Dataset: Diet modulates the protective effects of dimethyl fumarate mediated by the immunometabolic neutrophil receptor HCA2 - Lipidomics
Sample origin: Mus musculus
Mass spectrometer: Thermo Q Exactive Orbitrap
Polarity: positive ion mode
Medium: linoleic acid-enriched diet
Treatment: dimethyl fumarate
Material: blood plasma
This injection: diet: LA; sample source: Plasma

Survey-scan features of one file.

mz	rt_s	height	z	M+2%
846.636	699	3.2e6	1	-
1607.218	699	2.7e6	1	-
1239.896	699	2.6e6	-	-
1657.206	699	2.6e6	-	-
1656.224	699	1.7e6	-	-
1654.211	699	1.5e6	-	-
1682.203	699	1.5e6	1	-
1276.900	699	1.5e6	-	-
2063.000	699	1.4e6	2	-
2025.998	699	1.3e6	1	-
1610.211	702	1.1e7	1	69
1557.164	702	1.1e7	1	18
2482.816	702	8.2e6	1	40
2470.814	702	5.8e6	1	-
1658.208	702	5.2e6	2	-
837.702	702	5.1e6	-	-
2043.025	702	4.0e6	1	35
1670.709	702	3.9e6	1	-
2076.010	702	3.7e6	2	-
2042.516	702	3.5e6	-	-
2464.307	702	3.4e6	-	-
2464.805	702	3.0e6	-	-
2451.802	702	2.9e6	-	-
2458.312	702	2.9e6	2	-
2445.301	702	2.7e6	-	-
1664.192	702	2.7e6	1	-
2058.503	702	2.4e6	-	-
2439.800	702	2.4e6	1	-
2079.017	702	2.3e6	-	-
2031.003	702	2.2e6	-	-
2451.294	702	2.1e6	-	-
2435.800	702	1.9e6	-	-
1639.202	702	1.9e6	2	-
2032.495	702	1.8e6	1	-
836.108	702	1.7e6	-	-
2033.000	702	1.7e6	1	89
2440.295	702	1.6e6	-	-
2480.793	702	1.4e6	-	-
2443.798	702	1.4e6	-	-
2037.992	702	1.4e6	1	-
2021.502	702	1.4e6	-	-
2477.792	702	1.4e6	-	-
2019.997	702	1.4e6	1	-
2431.788	702	1.4e6	-	-
2050.496	702	1.2e6	2	-
2471.317	706	4.7e6	1	-
2460.831	706	4.3e6	1	-
1252.403	706	4.2e6	2	-
1229.912	706	3.7e6	2	-
2045.501	706	3.3e6	1	49
1628.703	706	2.6e6	1	-
2445.798	706	2.6e6	-	-
2098.504	706	2.3e6	1	-
2068.017	706	2.2e6	-	-
2059.000	706	1.8e6	-	-
1264.403	706	1.8e6	2	-
2039.503	706	1.7e6	1	-
1641.706	706	1.2e6	-	-
1704.192	706	1.1e6	1	-
1621.693	706	9.9e5	-	-
1240.402	709	7.2e6	2	-
1646.707	709	6.6e6	1	62
1589.170	709	4.6e6	-	-
797.655	709	3.1e6	1	-
2099.006	709	2.4e6	1	-
1633.701	709	2.0e6	2	-
2112.009	709	1.6e6	-	-
1591.181	709	1.6e6	-	-
1627.705	709	1.6e6	-	-
824.108	709	1.5e6	-	-
1727.198	709	1.4e6	-	-
1692.197	709	1.4e6	2	-
2085.992	709	1.3e6	1	-
2086.498	709	1.3e6	2	-
1233.399	709	1.2e6	1	-
1287.400	709	1.2e6	-	-
1738.195	709	1.2e6	1	103
1612.685	709	1.2e6	-	-
1667.186	709	1.1e6	-	-
796.584	712	5.5e6	-	-
1714.195	712	3.8e6	1	63
1532.200	712	3.5e6	1	57
791.613	712	2.8e6	-	-
1227.895	712	2.7e6	2	-
1274.395	712	2.0e6	2	-
1286.898	712	2.0e6	-	-
1614.232	712	2.0e6	-	-
1680.196	712	1.7e6	2	-
1629.201	712	1.6e6	2	-
1688.180	712	1.3e6	1	-
1261.891	712	9.2e5	-	-
1558.216	716	8.0e6	1	47
1554.183	716	2.2e6	1	-
1207.399	716	1.8e6	2	-
1308.892	716	1.2e6	2	-
1676.179	716	1.1e6	1	-
892.557	716	1.1e6	1	59
630.555	716	9.0e5	-	-
1214.893	716	8.5e5	2	-
864.573	716	7.6e5	-	-
